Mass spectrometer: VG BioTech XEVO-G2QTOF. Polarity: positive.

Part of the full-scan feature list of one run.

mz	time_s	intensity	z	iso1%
627.153	176	6.1e2	-	-
494.174	176	1.8e2	-	-
411.171	176	1.6e2	-	-
636.315	177	2.8e2	-	-
515.112	177	2.5e2	-	-
128.950	177	2.2e2	-	-
838.307	177	2.0e2	-	-
856.307	177	1.8e2	-	-
515.196	177	5.9e2	1	27
822.312	177	2.1e2	-	-
234.133	177	2.0e2	-	-
707.198	177	1.9e2	-	-
821.337	177	1.5e2	-	-
494.152	177	1.4e2	-	-
478.172	179	5.6e2	-	-
490.173	179	4.2e2	-	-
130.967	179	3.6e2	-	-
460.154	179	2.0e2	-	-
603.238	179	1.8e2	-	-
452.100	179	1.6e2	-	-
154.988	179	1.5e2	-	-
158.961	179	7.9e2	-	-
158.002	179	4.6e2	-	-
130.009	179	2.3e2	-	-
838.321	179	2.0e2	-	-
153.092	179	1.2e2	-	-
707.183	181	4.2e2	1	39
855.350	181	2.9e2	-	-
822.329	181	2.5e2	-	-
182.981	181	1.4e2	-	-
186.957	181	2.1e2	-	-
840.326	182	6.3e2	1	45
130.159	182	3.2e2	-	-
151.075	182	2.1e2	-	-
322.638	182	1.4e2	-	-
854.334	183	7.0e2	-	-
383.101	183	4.8e2	-	-
351.073	183	2.8e2	-	-
852.324	183	2.3e2	-	-
153.126	183	1.4e2	-	-
181.089	184	3.6e2	-	-
190.051	184	3.5e2	-	-
854.354	184	2.3e2	-	-
145.029	185	6.5e2	-	-
354.098	185	5.7e2	-	-
515.120	185	3.2e2	-	-
532.174	185	2.5e2	-	-
227.127	185	1.5e2	-	-
506.200	186	4.7e2	-	-
398.199	186	3.4e2	-	-
361.099	186	3.1e2	-	-
533.196	186	2.8e2	-	-
500.224	186	1.9e2	-	-
532.187	187	5.8e2	2	67
853.326	187	2.3e2	-	-
856.338	187	2.1e2	1	41
402.075	187	1.5e2	-	-
358.217	187	1.4e2	-	-
838.313	187	1.3e2	-	-
760.234	189	4.7e2	-	-
469.212	189	3.3e2	-	-
855.323	189	2.6e2	-	-
497.109	190	4.7e2	-	-
317.127	190	1.8e2	-	-
611.171	191	5.0e2	-	-
536.266	191	3.4e2	-	-
594.138	191	3.3e2	-	-
612.157	191	3.2e2	-	-
136.086	191	2.0e2	-	-
824.307	191	1.8e2	-	-
532.259	191	1.6e2	-	-
823.299	191	1.3e2	-	-
824.328	192	3.3e2	1	64
169.977	192	2.5e2	-	-
219.174	192	2.0e2	-	-
470.206	192	1.4e2	-	-
470.229	192	7.3e2	-	-
131.085	192	5.1e2	-	-
149.096	192	4.0e2	-	-
438.139	192	3.4e2	-	-
504.263	192	2.0e2	-	-
581.268	192	2.0e2	-	-
141.958	192	1.7e2	-	-
145.028	193	6.8e2	-	-
163.077	193	4.2e2	-	-
127.076	195	1.8e2	-	-
97.028	197	5.0e2	-	-
127.040	197	4.8e2	-	-
145.049	197	4.6e2	-	-
121.064	197	3.7e2	-	-
279.136	197	3.2e2	-	-
535.285	197	2.2e2	-	-
422.193	197	2.1e2	-	-
457.160	197	1.8e2	-	-
165.091	197	1.6e2	-	-
608.297	199	7.2e2	-	-
627.295	199	3.3e2	-	-
273.184	199	2.6e2	-	-
639.257	200	3.7e2	-	-
532.694	200	2.4e2	-	-
